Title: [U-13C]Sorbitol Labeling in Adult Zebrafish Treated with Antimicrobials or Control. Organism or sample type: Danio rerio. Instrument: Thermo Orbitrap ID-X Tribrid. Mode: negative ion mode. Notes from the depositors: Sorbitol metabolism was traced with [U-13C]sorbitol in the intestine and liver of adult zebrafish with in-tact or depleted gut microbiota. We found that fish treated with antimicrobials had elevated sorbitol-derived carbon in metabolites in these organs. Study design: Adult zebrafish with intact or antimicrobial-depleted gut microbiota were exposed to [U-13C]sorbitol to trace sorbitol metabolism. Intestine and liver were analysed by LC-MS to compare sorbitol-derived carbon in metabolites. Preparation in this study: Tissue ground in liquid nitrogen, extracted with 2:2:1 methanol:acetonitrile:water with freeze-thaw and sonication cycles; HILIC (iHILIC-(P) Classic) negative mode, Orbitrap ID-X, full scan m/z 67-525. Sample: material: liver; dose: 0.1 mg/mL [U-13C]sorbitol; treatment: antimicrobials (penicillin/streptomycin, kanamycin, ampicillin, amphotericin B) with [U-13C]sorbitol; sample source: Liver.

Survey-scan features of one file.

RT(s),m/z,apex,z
736,132.868,3.1e3,-
737,118.993,1.1e4,-
737,147.030,4.5e3,-
737,174.993,3.3e3,-
737,125.900,3.7e4,1
738,121.031,4.0e3,-
738,173.424,3.0e3,-
738,116.973,2.5e3,-
740,120.038,1.9e4,1
740,121.029,6.5e3,-
740,243.009,8.8e3,-
740,147.030,5.1e3,-
741,114.936,3.0e4,-
741,293.176,1.2e4,-
741,121.031,5.5e3,-
741,101.061,3.5e3,-
742,143.107,3.8e3,-
742,151.043,3.4e3,-
743,118.993,1.2e4,-
743,143.991,1.2e4,-
743,113.000,3.5e3,-
743,352.945,2.9e3,-
744,217.003,3.2e4,-
744,270.942,3.9e3,-
744,116.929,3.3e3,-
745,141.020,2.0e4,-
745,118.993,1.2e4,-
745,121.039,3.6e3,-
745,119.947,2.7e3,-
745,87.004,2.5e3,-
746,156.946,1.7e4,-
746,143.021,9.0e3,-
746,88.041,3.5e3,-
746,124.041,2.9e3,-
746,73.029,3.4e4,-
746,120.038,2.0e4,-
747,115.040,3.8e3,-
747,88.004,2.7e3,-
748,246.981,7.0e3,-
748,76.970,4.1e3,-
748,116.973,3.2e3,-
748,113.024,2.6e3,-
748,156.998,2.5e3,-
749,204.970,7.7e3,-
749,124.040,5.4e3,-
749,75.009,6.2e3,-
749,82.041,3.5e3,-
750,125.900,3.9e4,-
750,120.038,2.2e4,-
750,115.040,6.1e3,-
751,101.025,2.7e3,-
751,130.060,2.5e3,-
752,99.020,2.8e3,-
752,135.030,6.0e3,-
752,116.036,2.8e3,-
753,118.993,9.9e3,-
753,141.012,4.4e3,-
753,116.972,3.3e3,-
753,328.984,2.8e3,-
753,121.031,6.8e3,-
753,115.040,5.8e3,-
753,156.998,2.5e3,-
753,123.989,2.4e3,-
755,156.001,3.7e3,-
755,116.072,1.2e4,-
756,202.079,6.7e3,-
756,116.035,2.9e3,-
756,78.959,1.5e4,-
756,127.001,3.4e3,-
758,88.040,7.2e3,-
758,82.041,3.0e3,-
759,141.020,2.5e4,-
759,223.020,1.0e4,-
759,174.961,3.0e3,-
759,341.026,2.5e3,-
759,125.900,3.3e4,-
759,146.024,4.3e3,-
759,134.895,2.6e3,-
760,156.946,1.8e4,-
760,116.928,4.6e3,-
760,87.003,4.4e3,-
761,425.081,9.2e3,1
761,88.004,4.7e3,-
762,114.936,3.3e4,-
762,120.038,2.4e4,-
762,135.045,3.6e3,-
763,118.993,1.5e4,-
763,565.048,1.4e4,1
763,98.025,2.8e3,-
764,129.056,7.2e3,-
764,76.970,4.1e3,-
764,130.060,2.9e3,-
765,114.936,2.6e4,-
765,151.044,2.7e3,-
766,179.046,3.5e3,-
766,100.004,2.9e3,-
767,114.936,2.7e4,-
767,76.970,4.3e3,-
767,99.006,4.8e4,-
767,83.025,2.5e4,-
767,120.038,2.4e4,-
767,112.052,8.1e3,-
769,125.900,3.8e4,-
769,120.038,2.3e4,-
769,141.013,8.9e3,-
769,141.022,8.1e3,1
769,88.041,5.0e3,-
769,82.041,4.6e3,-
769,116.929,3.6e3,-
769,99.020,2.8e3,-
770,103.956,2.8e3,-
771,227.201,2.6e3,-
772,181.009,8.3e3,-
772,286.973,4.2e3,-
772,151.043,3.8e3,-
772,174.992,5.5e3,-
772,98.025,3.7e3,-
772,87.003,3.4e3,-
773,125.900,3.0e4,-
773,115.041,3.2e3,-
773,130.060,2.7e3,-
773,143.071,3.8e3,-
774,68.996,4.8e4,-
775,117.020,3.9e3,-
775,174.959,4.1e3,-
775,173.424,2.8e3,-
776,127.015,6.9e3,-
776,121.031,5.8e3,-
776,156.998,2.9e3,-
776,111.020,5.3e3,-
776,572.114,3.2e3,-
776,88.041,2.9e3,-
776,88.004,2.7e3,-
777,278.941,7.3e3,-
777,87.009,5.7e3,-
777,95.025,3.2e3,-
778,68.996,4.3e4,-
778,111.020,3.4e3,-
778,173.423,3.1e3,-
779,78.959,1.8e4,-
779,75.009,4.7e3,-
779,106.041,3.7e3,-
779,109.041,2.4e3,-
779,157.087,3.1e3,-
780,120.038,2.2e4,1
780,156.946,2.2e4,-
780,116.928,4.4e3,-
780,113.989,4.2e3,-
780,171.104,2.5e3,-
780,180.031,2.5e3,-
781,147.946,1.5e4,-
781,128.010,2.8e3,-
781,122.024,3.1e3,-
781,114.019,3.1e3,-
782,156.998,2.4e3,-
782,134.895,3.9e3,-
782,76.970,3.7e3,-
782,300.923,3.1e3,-
783,123.989,3.1e3,-
784,116.929,2.9e3,-
784,162.982,5.0e4,-
784,130.087,2.2e4,-
784,82.041,5.9e3,-
784,119.031,2.9e3,-
785,96.970,6.2e4,-
785,142.996,5.1e3,-
785,156.946,2.1e4,-
785,78.959,1.3e4,-
785,101.061,3.8e3,-
785,116.036,2.5e3,-
785,100.004,2.5e3,-
786,196.938,1.2e4,-
787,125.900,4.0e4,-
787,114.936,3.3e4,-
787,75.009,1.0e4,-
787,127.002,3.2e3,-
788,121.031,5.6e3,-
788,87.009,4.2e3,-
788,116.972,3.7e3,-
788,88.041,2.7e3,-
789,259.022,2.8e4,1
789,87.003,3.1e3,-
790,94.981,6.7e4,-
790,270.944,2.6e3,-
791,125.900,3.5e4,-
791,141.020,2.1e4,-
791,112.052,1.2e4,-
791,145.970,2.8e3,-
792,173.423,2.9e3,-
793,68.996,4.8e4,-
793,103.040,2.6e4,1
793,233.154,2.7e3,-
793,114.936,2.9e4,-
793,78.959,8.5e3,-
793,119.032,4.1e3,-
794,116.934,9.6e3,-
794,126.031,3.5e3,-
794,262.955,3.2e3,-
794,75.009,3.0e3,-
794,120.038,2.1e4,1
794,121.031,5.4e3,-
794,158.082,2.4e3,-
795,243.011,6.1e3,-
795,220.944,3.5e3,-
795,162.940,3.5e3,-
795,161.944,2.5e3,-
796,156.994,1.0e4,-
796,102.056,2.6e3,-
796,125.900,2.8e4,-
796,236.918,3.6e3,-
797,68.996,4.3e4,-
799,278.929,4.7e3,-
799,99.007,6.3e3,-
799,120.039,4.9e3,-
799,159.965,2.7e3,-
800,141.022,3.1e3,-
801,78.959,4.2e4,-
801,158.994,1.6e4,-
801,158.971,3.0e3,-
801,505.989,3.6e4,1
801,158.970,8.7e3,-
801,294.903,4.4e3,-
802,543.945,6.2e3,-
802,426.023,6.2e3,-
802,156.929,2.9e3,-
803,96.970,5.3e3,-
804,83.025,4.1e3,-
804,75.009,3.8e3,-
804,115.041,4.0e3,-
805,174.951,5.2e4,-
805,156.986,2.6e4,-
805,78.959,1.9e4,-
805,506.844,4.0e3,-
805,135.030,3.3e3,-
805,90.028,2.9e3,-
805,174.950,3.6e4,-
805,174.948,1.5e4,-
805,213.916,8.2e3,-
805,173.009,7.2e3,-
805,88.004,5.2e3,-
805,158.991,5.1e3,-
805,602.797,4.4e3,-
805,194.937,3.4e3,-
805,201.027,7.8e3,-
805,184.987,6.7e3,-
805,310.934,6.6e3,-
805,76.979,4.2e3,-
805,370.902,3.5e3,-
805,161.045,3.5e3,-
805,116.929,3.0e3,-
805,310.881,2.5e3,-
805,332.872,2.5e3,-
806,214.910,4.9e4,-
806,408.867,2.4e4,-
806,184.985,1.7e4,-
806,114.980,9.0e3,-
806,132.947,4.9e3,-
806,354.925,4.4e3,-
806,171.103,4.3e3,-
806,348.845,3.9e3,-
806,562.766,3.8e3,-
806,88.988,4.8e4,-
806,254.968,3.5e4,1
806,312.888,2.6e4,-
806,256.947,2.0e4,-
806,464.788,1.8e4,-
806,174.966,1.7e4,-
806,352.945,1.0e4,-
806,202.079,6.2e3,-
806,466.787,5.0e3,-
806,82.041,4.3e3,-
806,87.003,3.2e3,-
807,142.975,1.3e4,-
807,274.931,9.1e3,-
807,128.035,6.1e3,-
807,255.235,6.0e3,-
807,112.052,5.6e3,-
807,109.041,5.0e3,-
807,113.000,4.9e3,-
807,94.981,4.7e3,-
807,151.043,4.4e3,-
807,97.977,2.5e3,-
807,159.992,1.2e4,-
807,308.900,8.8e3,-
807,75.009,7.7e3,-
807,103.040,7.0e3,-
807,111.020,5.0e3,-
807,87.009,4.3e3,-
808,390.875,9.3e3,-
808,132.946,7.7e3,-
808,214.916,7.4e3,-
808,114.937,4.6e3,-
808,248.889,3.4e3,-
808,257.949,3.2e3,-
808,564.841,1.1e4,-
808,354.943,3.2e3,-
808,256.967,3.0e3,-
808,147.030,3.0e3,-
809,426.833,5.2e4,-
809,173.423,1.3e4,-
809,352.925,9.2e3,-
809,180.030,7.1e3,-
809,290.890,6.9e3,-
809,114.981,5.6e3,-
809,121.039,5.0e3,-
809,146.025,4.9e3,-
810,116.935,5.4e3,-
810,372.890,5.1e3,-
810,428.831,9.4e3,-
810,157.949,8.9e3,-
810,136.863,2.8e3,-
810,85.029,2.7e3,-
810,184.987,9.4e3,-
810,294.961,5.4e3,-
810,122.025,2.5e3,-
811,106.041,3.6e3,-
811,156.986,2.6e4,-
811,351.924,1.1e4,-
811,526.885,7.5e3,-
811,159.992,7.4e3,-
811,295.920,3.0e3,-
812,78.959,3.3e4,-
812,174.946,1.1e4,-
812,194.937,7.7e3,-
812,174.969,1.1e4,-
812,310.880,8.2e3,-
812,311.893,6.3e3,-
812,156.982,4.4e3,-
812,115.041,4.1e3,-
812,156.955,3.5e3,-
812,256.237,2.7e3,-
812,403.833,2.5e3,-
813,272.924,3.4e4,-
813,98.956,7.4e3,-
813,119.039,6.5e3,-
813,138.971,3.0e3,-
813,113.989,2.6e3,-
813,126.031,2.5e3,-
813,410.859,2.5e4,-
813,141.013,1.5e4,-
813,392.893,1.2e4,-
813,103.041,6.5e3,-
813,76.980,5.6e3,-
813,348.836,4.1e3,-
813,113.000,4.0e3,-
813,332.862,3.3e3,-
814,448.815,1.2e4,-
814,238.995,1.1e4,-
814,101.025,7.2e3,-
814,296.914,6.8e3,-
814,258.945,5.0e3,-
814,99.020,4.7e3,-
814,127.015,3.5e3,-
814,79.957,3.1e3,-
814,174.971,1.0e4,-
814,130.061,3.6e3,-
814,145.051,2.6e3,-
815,99.007,1.2e4,-
815,174.945,1.1e4,-
815,174.884,6.7e3,-
815,149.945,4.1e3,-
815,196.983,3.7e3,-
815,135.045,2.8e3,-
815,586.823,2.6e3,-
815,101.061,2.5e3,-
815,255.235,6.7e3,-
815,336.971,5.1e3,-
815,82.041,5.0e3,-
815,112.052,4.1e3,-
815,372.892,3.6e3,-
815,320.999,3.5e3,-
815,238.994,1.8e4,1
815,94.981,6.9e3,-
815,121.031,4.9e3,-
815,294.908,4.5e3,-
816,178.963,7.8e3,-
816,201.027,5.3e3,-
816,171.103,4.0e3,-
816,175.041,3.9e3,-
816,143.071,3.8e3,-
816,114.020,2.4e3,-
816,376.919,1.0e4,-
816,174.936,6.1e3,-
817,175.031,6.0e3,-
817,116.972,4.5e3,-
817,178.972,3.2e3,-
817,92.025,2.5e3,-
817,174.966,1.8e4,-
817,432.841,9.3e3,-
817,141.026,6.4e3,-
817,197.942,6.4e3,-
817,68.996,6.0e3,-
817,141.007,5.8e3,-
817,103.041,4.6e3,-
817,278.986,4.3e3,-
817,88.989,2.6e3,-
818,141.013,3.6e4,-
818,120.039,6.8e3,-
818,320.997,6.6e3,-
818,119.039,6.3e3,-
